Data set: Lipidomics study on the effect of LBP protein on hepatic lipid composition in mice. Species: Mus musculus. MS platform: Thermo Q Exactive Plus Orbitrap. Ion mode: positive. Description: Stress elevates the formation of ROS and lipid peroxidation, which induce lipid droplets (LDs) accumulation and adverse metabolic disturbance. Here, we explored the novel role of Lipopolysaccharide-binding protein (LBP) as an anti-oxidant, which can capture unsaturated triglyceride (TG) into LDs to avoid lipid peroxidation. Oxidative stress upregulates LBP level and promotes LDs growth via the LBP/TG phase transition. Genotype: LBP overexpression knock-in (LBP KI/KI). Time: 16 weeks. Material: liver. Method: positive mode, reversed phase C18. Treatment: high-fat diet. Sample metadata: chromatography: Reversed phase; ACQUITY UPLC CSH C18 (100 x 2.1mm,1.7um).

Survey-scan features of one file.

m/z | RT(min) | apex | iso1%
371.3172 | 6.23 | 8.0e4 | -
876.8051 | 6.27 | 3.7e5 | 65
874.7891 | 6.27 | 2.7e5 | 61
852.8057 | 6.27 | 1.5e5 | -
419.3175 | 6.27 | 1.4e5 | -
904.8355 | 6.27 | 1.2e5 | -
881.7610 | 6.27 | 1.1e5 | 58
436.3442 | 6.27 | 8.4e4 | -
955.5743 | 6.29 | 3.1e5 | 71
939.6003 | 6.29 | 2.5e5 | 64
934.6450 | 6.29 | 2.2e5 | 59
656.5133 | 6.29 | 1.6e5 | 40
684.5450 | 6.29 | 6.8e4 | -
772.5526 | 6.34 | 1.1e5 | -
683.5260 | 6.34 | 6.5e4 | -
661.4688 | 6.36 | 3.0e5 | 42
484.4748 | 6.36 | 1.1e5 | -
604.4640 | 6.36 | 8.4e4 | -
677.4425 | 6.36 | 7.5e4 | -
836.5478 | 6.39 | 3.6e5 | 53
337.2751 | 6.39 | 1.9e5 | -
841.5034 | 6.39 | 1.5e5 | -
385.2754 | 6.39 | 1.3e5 | -
596.2263 | 6.39 | 1.1e5 | -
819.5220 | 6.39 | 7.7e4 | -
393.3001 | 6.39 | 7.2e4 | -
863.4854 | 6.39 | 7.0e4 | -
687.4843 | 6.41 | 9.7e4 | 41
876.8050 | 6.45 | 5.5e5 | 54
874.7890 | 6.45 | 3.9e5 | -
881.8387 | 6.45 | 7.7e4 | -
362.8671 | 6.52 | 7.6e4 | -
606.4799 | 6.55 | 1.9e5 | 30
340.3590 | 6.59 | 2.4e5 | -
876.8054 | 6.61 | 8.7e5 | 60
874.7897 | 6.61 | 6.2e5 | 53
852.8057 | 6.61 | 5.3e5 | 60
881.7614 | 6.61 | 5.1e5 | 67
879.7460 | 6.61 | 4.1e5 | 64
880.8369 | 6.61 | 3.9e5 | 65
902.8210 | 6.61 | 3.9e5 | 64
904.8365 | 6.61 | 3.8e5 | -
857.7607 | 6.61 | 2.8e5 | -
850.7893 | 6.61 | 2.6e5 | 52
824.7743 | 6.61 | 2.6e5 | 55
897.7334 | 6.61 | 2.3e5 | -
848.7743 | 6.61 | 2.2e5 | -
885.7918 | 6.61 | 1.7e5 | -
873.7344 | 6.61 | 1.0e5 | -
424.8987 | 6.66 | 1.7e5 | -
812.5483 | 6.66 | 8.5e4 | -
886.5634 | 6.68 | 1.2e5 | -
547.5223 | 6.71 | 1.4e5 | -
295.9579 | 6.71 | 1.1e5 | -
862.5640 | 6.71 | 7.8e4 | -
822.5684 | 6.71 | 6.1e4 | -
814.5626 | 6.73 | 6.7e4 | -
261.1326 | 6.77 | 6.4e4 | -
576.4685 | 6.82 | 1.0e5 | -
876.8055 | 6.84 | 4.3e5 | 51
874.7898 | 6.84 | 3.1e5 | 54
792.5790 | 6.84 | 1.2e5 | 44
788.5484 | 6.84 | 7.9e4 | -
776.5827 | 6.84 | 6.2e4 | -
379.0155 | 6.89 | 1.4e5 | -
223.9895 | 6.89 | 6.0e4 | -
360.9922 | 6.89 | 6.0e4 | -
774.5684 | 6.93 | 9.6e4 | -
855.5617 | 6.93 | 6.7e4 | -
356.9109 | 6.95 | 2.0e5 | -
288.9232 | 6.98 | 7.8e5 | -
492.8866 | 6.98 | 8.4e4 | -
664.4609 | 6.98 | 7.5e4 | -
620.4958 | 7.00 | 2.1e5 | -
832.5162 | 7.05 | 8.3e4 | -
366.8667 | 7.05 | 7.5e4 | -
776.2365 | 7.07 | 1.0e6 | 73
852.8057 | 7.07 | 3.0e5 | -
880.8368 | 7.07 | 2.4e5 | -
803.2475 | 7.07 | 2.2e5 | 75
881.7615 | 7.07 | 1.4e5 | -
900.5642 | 7.09 | 9.1e4 | -
776.5261 | 7.09 | 6.0e4 | -
368.3902 | 7.11 | 1.2e5 | -
814.5632 | 7.14 | 2.0e5 | 36
830.5598 | 7.16 | 1.7e5 | -
818.5950 | 7.16 | 1.5e5 | 60
876.8048 | 7.18 | 1.2e6 | 56
874.7901 | 7.18 | 9.6e5 | 65
902.8199 | 7.18 | 3.9e5 | 66
806.5580 | 7.18 | 3.9e5 | 53
900.8054 | 7.18 | 3.0e5 | -
850.7893 | 7.18 | 2.8e5 | -
904.8349 | 7.18 | 2.7e5 | -
824.7744 | 7.18 | 2.2e5 | 53
802.5417 | 7.18 | 1.9e5 | 61
897.7338 | 7.18 | 1.7e5 | -
345.8990 | 7.18 | 8.0e4 | -
852.8051 | 7.23 | 5.0e5 | 58
880.8367 | 7.23 | 3.7e5 | 56
881.7607 | 7.23 | 3.0e5 | 53
857.7607 | 7.23 | 3.0e5 | 67
828.5588 | 7.23 | 2.8e5 | 52
885.7928 | 7.23 | 2.0e5 | -
879.7460 | 7.23 | 1.9e5 | 65
829.7302 | 7.23 | 1.4e5 | -
873.7337 | 7.23 | 1.2e5 | -
796.5530 | 7.23 | 6.9e4 | -
838.5639 | 7.25 | 7.2e5 | 56
843.5191 | 7.25 | 3.6e5 | 51
385.2755 | 7.25 | 2.0e5 | -
865.5009 | 7.25 | 1.8e5 | 53
821.5365 | 7.25 | 1.5e5 | -
798.5685 | 7.25 | 9.4e4 | 53
340.2952 | 7.25 | 7.5e4 | -
800.5830 | 7.25 | 6.8e4 | -
441.2999 | 7.27 | 1.0e5 | -
866.5941 | 7.27 | 6.8e4 | -
434.8544 | 7.30 | 7.8e4 | -
752.5267 | 7.30 | 7.0e4 | -
878.5746 | 7.32 | 3.1e5 | 61
608.4688 | 7.32 | 9.4e4 | -
842.5953 | 7.34 | 1.2e5 | -
830.5587 | 7.37 | 3.0e5 | 48
442.3561 | 7.37 | 2.0e5 | -
1372.8020 | 7.39 | 1.7e5 | 68
854.5583 | 7.39 | 1.6e5 | -
1394.7844 | 7.39 | 1.1e5 | -
806.5590 | 7.41 | 7.0e5 | 40
429.3748 | 7.41 | 1.3e5 | -
308.2963 | 7.41 | 6.2e4 | -
556.5327 | 7.48 | 1.1e5 | -
362.9278 | 7.48 | 8.9e4 | -
278.8945 | 7.50 | 1.2e5 | -
1169.7217 | 7.50 | 1.1e5 | 74
800.5226 | 7.50 | 1.1e5 | -
1191.7036 | 7.50 | 6.5e4 | -
778.5423 | 7.53 | 9.3e5 | 49
1153.7271 | 7.53 | 1.7e5 | 63
819.5190 | 7.53 | 1.5e5 | -
361.2751 | 7.53 | 9.8e4 | -
1175.7076 | 7.53 | 8.8e4 | -
833.5773 | 7.53 | 8.7e4 | -
700.5766 | 7.53 | 6.2e4 | -
814.5634 | 7.55 | 2.3e5 | 44
382.4060 | 7.55 | 9.8e4 | -
440.8717 | 7.55 | 8.7e4 | -
675.5475 | 7.57 | 2.5e5 | 42
712.4895 | 7.57 | 1.9e5 | -
611.3681 | 7.57 | 1.8e5 | -
698.4740 | 7.57 | 1.6e5 | -
633.3506 | 7.57 | 1.3e5 | -
788.5473 | 7.57 | 1.1e5 | -
780.5573 | 7.59 | 8.0e5 | 48
900.5640 | 7.59 | 5.0e5 | 54
623.5073 | 7.59 | 2.6e5 | 42
905.5196 | 7.59 | 2.6e5 | 58
590.4845 | 7.59 | 2.2e5 | -
883.5373 | 7.59 | 1.3e5 | -
927.5016 | 7.59 | 1.3e5 | -
346.8819 | 7.59 | 6.4e4 | -
462.1487 | 7.62 | 2.3e5 | 39
830.5590 | 7.62 | 2.2e5 | 48
368.3538 | 7.62 | 1.2e5 | -
445.1220 | 7.62 | 1.1e5 | 32
216.9238 | 7.62 | 8.9e4 | -
876.5560 | 7.64 | 4.1e5 | 63
670.2455 | 7.64 | 1.8e5 | 59
272.9457 | 7.64 | 9.0e4 | -
826.5401 | 7.66 | 3.2e5 | -
894.5276 | 7.66 | 9.3e4 | -
828.5467 | 7.66 | 8.3e4 | -
790.5631 | 7.71 | 4.0e5 | 46
880.8369 | 7.71 | 3.5e5 | 49
337.2751 | 7.71 | 3.2e5 | 24
795.5188 | 7.71 | 3.1e5 | 42
304.8961 | 7.71 | 2.3e5 | -
773.5370 | 7.71 | 2.1e5 | -
853.8090 | 7.71 | 2.0e5 | -
857.7604 | 7.71 | 1.9e5 | -
881.7609 | 7.71 | 1.8e5 | -
817.5009 | 7.71 | 1.7e5 | 48
885.7925 | 7.71 | 1.3e5 | -
825.7770 | 7.71 | 1.1e5 | -
301.5434 | 7.73 | 8.2e4 | -
626.5394 | 7.73 | 7.0e4 | -
830.4986 | 7.75 | 7.9e5 | 52
701.5630 | 7.75 | 4.2e5 | 45
852.4806 | 7.75 | 3.7e5 | 98
534.4884 | 7.75 | 3.1e5 | -
868.4470 | 7.75 | 9.5e4 | -
723.5455 | 7.75 | 9.5e4 | -
430.9159 | 7.75 | 8.6e4 | -
221.1182 | 7.75 | 7.5e4 | -
780.5578 | 7.78 | 7.1e5 | 52
853.4843 | 7.78 | 2.0e5 | -
874.4621 | 7.78 | 1.2e5 | 66
846.4649 | 7.78 | 1.2e5 | 46
704.5256 | 7.78 | 7.2e4 | -
366.1999 | 7.78 | 6.4e4 | -
776.5830 | 7.82 | 8.6e4 | -
754.5418 | 7.85 | 1.3e6 | 42
776.5242 | 7.85 | 1.8e5 | 47
881.7607 | 7.87 | 2.3e5 | 62
857.7608 | 7.87 | 2.2e5 | 56
834.5321 | 7.87 | 2.0e5 | -
879.7452 | 7.87 | 1.6e5 | -
314.2786 | 7.87 | 1.2e5 | -
897.7335 | 7.87 | 1.0e5 | -
385.3384 | 7.87 | 7.1e4 | -
438.5052 | 7.89 | 8.9e5 | 35
880.8371 | 7.89 | 2.3e5 | -
438.3811 | 7.89 | 1.2e5 | -
380.2157 | 7.89 | 9.2e4 | -
344.2294 | 7.89 | 8.0e4 | -
584.4761 | 7.89 | 6.9e4 | -
524.3737 | 7.89 | 6.2e4 | -
853.5587 | 7.91 | 8.4e5 | -
904.5897 | 7.91 | 7.7e5 | 48
897.4857 | 7.91 | 5.5e5 | 60
971.4889 | 7.91 | 3.8e5 | 74
965.4719 | 7.91 | 3.1e5 | 48
538.5218 | 7.91 | 2.2e5 | 53
920.5422 | 7.91 | 2.2e5 | 45
913.4563 | 7.91 | 2.0e5 | -
301.5474 | 7.91 | 1.8e5 | -
1039.4767 | 7.91 | 1.6e5 | 57
981.4442 | 7.91 | 1.5e5 | -
1033.4602 | 7.91 | 1.2e5 | 70
325.2023 | 7.91 | 1.1e5 | -
219.1380 | 7.91 | 1.1e5 | -
228.1061 | 7.91 | 1.0e5 | -
960.6581 | 7.91 | 1.0e5 | -
207.6399 | 7.91 | 1.0e5 | -
980.4383 | 7.91 | 9.8e4 | -
316.2860 | 7.91 | 9.4e4 | -
404.3025 | 7.91 | 8.8e4 | -
290.2701 | 7.91 | 8.2e4 | -
350.2555 | 7.91 | 8.1e4 | -
855.5670 | 7.91 | 8.1e4 | -
961.4600 | 7.91 | 7.5e4 | -
385.2964 | 7.91 | 6.8e4 | -
300.2629 | 7.91 | 6.2e4 | -
868.5287 | 7.94 | 1.8e5 | 57
232.1170 | 7.94 | 1.1e5 | -
297.1708 | 7.94 | 8.0e4 | -
294.2439 | 7.94 | 6.7e4 | -
311.1865 | 7.94 | 6.2e4 | -
315.2736 | 7.94 | 6.0e4 | -
762.5104 | 7.96 | 7.7e5 | 48
299.2230 | 7.96 | 1.4e5 | -
270.2156 | 7.96 | 1.4e5 | -
482.4074 | 7.96 | 1.4e5 | -
399.3274 | 7.96 | 9.7e4 | -
532.3870 | 7.96 | 9.6e4 | -
223.1340 | 7.96 | 8.2e4 | -
388.2558 | 7.96 | 8.1e4 | -
540.4496 | 7.96 | 7.6e4 | -
544.4598 | 7.96 | 7.2e4 | -
265.1446 | 7.96 | 6.5e4 | -
802.5394 | 7.98 | 9.9e5 | 47
870.5271 | 7.98 | 2.0e5 | -
840.5779 | 7.98 | 1.5e5 | -
236.1684 | 7.98 | 7.1e4 | -
449.3625 | 7.98 | 6.2e4 | -
586.5436 | 7.98 | 5.9e4 | -
874.7895 | 8.01 | 1.3e6 | 61
885.5528 | 8.01 | 1.3e6 | 61
929.5168 | 8.01 | 1.1e6 | 46
902.8203 | 8.01 | 6.7e5 | 58
852.8044 | 8.01 | 5.3e5 | 53
904.8347 | 8.01 | 4.7e5 | -
850.7890 | 8.01 | 4.0e5 | -
880.8360 | 8.01 | 3.3e5 | 70
824.7733 | 8.01 | 2.8e5 | -
997.5050 | 8.01 | 2.7e5 | -
991.4894 | 8.01 | 1.7e5 | -
880.7497 | 8.01 | 1.2e5 | -
818.5136 | 8.01 | 9.4e4 | -
530.4080 | 8.01 | 7.6e4 | -
981.2842 | 8.01 | 6.5e4 | 88
254.2489 | 8.01 | 6.2e4 | -
826.5396 | 8.03 | 5.7e5 | 50
930.6095 | 8.03 | 4.2e5 | 57
752.5237 | 8.03 | 4.0e5 | 46
923.5017 | 8.03 | 3.1e5 | 57
816.5785 | 8.03 | 1.2e5 | -
460.3655 | 8.03 | 1.1e5 | -
894.5270 | 8.03 | 8.1e4 | -
295.1916 | 8.03 | 7.5e4 | -
246.2439 | 8.03 | 7.4e4 | -
323.1866 | 8.03 | 7.1e4 | -
210.1346 | 8.05 | 9.1e4 | -
394.3545 | 8.05 | 6.3e4 | -
1054.3026 | 8.05 | 6.1e4 | 84
575.5061 | 8.08 | 1.6e6 | 38
857.5193 | 8.08 | 1.2e6 | 49
806.5000 | 8.08 | 8.3e5 | 50
835.5369 | 8.08 | 7.2e5 | 48
879.5012 | 8.08 | 5.2e5 | 37
828.4812 | 8.08 | 3.8e5 | 45
880.5900 | 8.08 | 1.9e5 | -
255.1603 | 8.08 | 9.2e4 | -
941.4723 | 8.08 | 7.8e4 | -
614.4875 | 8.08 | 6.3e4 | -
810.5799 | 8.10 | 2.2e5 | -
850.4614 | 8.10 | 1.4e5 | 53
822.4647 | 8.10 | 1.0e5 | -
447.3491 | 8.10 | 9.1e4 | -
882.5909 | 8.10 | 8.5e4 | -
844.4463 | 8.10 | 8.3e4 | -
792.5577 | 8.12 | 8.3e5 | 53
483.3699 | 8.12 | 9.7e4 | -
401.3435 | 8.12 | 6.6e4 | -
408.3703 | 8.12 | 6.3e4 | -
469.3314 | 8.12 | 6.0e4 | -
850.2553 | 8.15 | 1.2e6 | 77
877.2660 | 8.15 | 2.3e5 | -
832.5165 | 8.15 | 1.2e5 | 63
876.8046 | 8.17 | 5.8e5 | -
874.7899 | 8.17 | 4.4e5 | -
810.5319 | 8.17 | 4.0e5 | 49
914.5159 | 8.17 | 7.0e4 | -
854.4940 | 8.17 | 6.9e4 | -
778.5394 | 8.19 | 1.4e6 | 44
878.5787 | 8.19 | 9.7e5 | 44
856.5886 | 8.19 | 7.2e5 | 55
601.5229 | 8.19 | 6.5e5 | 37
883.5350 | 8.19 | 5.5e5 | -
861.5526 | 8.19 | 2.4e5 | 61
905.5172 | 8.19 | 2.4e5 | -
794.5132 | 8.19 | 1.4e5 | 57
288.2545 | 8.19 | 9.2e4 | -
329.2700 | 8.19 | 8.0e4 | -
230.1762 | 8.19 | 7.8e4 | -
689.5630 | 8.22 | 1.1e6 | 44
844.5288 | 8.22 | 9.2e5 | 49
788.5254 | 8.22 | 7.5e5 | 56
201.6398 | 8.22 | 3.7e5 | -
711.5445 | 8.22 | 2.9e5 | -
964.5300 | 8.22 | 2.5e5 | -
201.6459 | 8.22 | 2.3e5 | -
201.8907 | 8.22 | 1.9e5 | -
613.1862 | 8.22 | 1.6e5 | -
958.5124 | 8.22 | 1.5e5 | -
201.8966 | 8.22 | 1.2e5 | -
502.3768 | 8.22 | 9.0e4 | -
239.1653 | 8.22 | 8.6e4 | -
239.1290 | 8.22 | 8.6e4 | -
556.4444 | 8.22 | 7.7e4 | -
243.0206 | 8.22 | 7.7e4 | -
370.2968 | 8.22 | 6.9e4 | -
358.2600 | 8.22 | 6.6e4 | -
610.5441 | 8.22 | 6.0e4 | -
896.5432 | 8.24 | 1.1e6 | 67
818.5731 | 8.24 | 4.4e5 | 57
890.5256 | 8.24 | 2.6e5 | 58
300.1458 | 8.24 | 2.1e5 | -
886.5137 | 8.24 | 1.9e5 | 71
301.5456 | 8.24 | 1.6e5 | -
913.5316 | 8.24 | 1.5e5 | -
1032.5212 | 8.24 | 1.0e5 | -
297.2072 | 8.24 | 1.0e5 | -
840.5543 | 8.24 | 9.7e4 | -
271.1550 | 8.24 | 9.5e4 | -
432.3340 | 8.24 | 6.3e4 | -
802.5395 | 8.26 | 9.7e5 | 53
870.5271 | 8.26 | 1.9e5 | -
721.5883 | 8.26 | 1.3e5 | -
373.2966 | 8.26 | 1.1e5 | -
217.1962 | 8.26 | 9.6e4 | -
818.5143 | 8.26 | 9.3e4 | -
216.1242 | 8.26 | 6.9e4 | -
204.1241 | 8.26 | 6.6e4 | -
295.1550 | 8.26 | 6.3e4 | -
840.5092 | 8.26 | 6.3e4 | -
489.4002 | 8.26 | 6.2e4 | -
385.3496 | 8.29 | 1.0e5 | -
432.2823 | 8.29 | 7.1e4 | -
294.8796 | 8.29 | 6.7e4 | -
738.5102 | 8.31 | 1.2e6 | 50
760.4891 | 8.31 | 2.3e5 | 53
353.2701 | 8.31 | 2.0e5 | -
897.7324 | 8.31 | 1.2e5 | -
876.8042 | 8.33 | 1.1e6 | 64
762.5101 | 8.33 | 1.0e6 | 43
874.7890 | 8.33 | 8.2e5 | 59
852.8042 | 8.33 | 3.4e5 | -
850.7881 | 8.33 | 2.6e5 | -
880.8356 | 8.33 | 2.6e5 | -
824.7735 | 8.33 | 2.4e5 | -
842.5947 | 8.33 | 1.6e5 | 54
858.5896 | 8.35 | 1.9e5 | -
383.3188 | 8.35 | 6.8e4 | -
222.1500 | 8.35 | 6.0e4 | -
878.5792 | 8.38 | 1.4e6 | 50
601.5224 | 8.38 | 1.1e6 | 40
809.5772 | 8.38 | 9.7e5 | 26
883.5352 | 8.38 | 9.5e5 | 48
764.5485 | 8.38 | 6.0e5 | 52
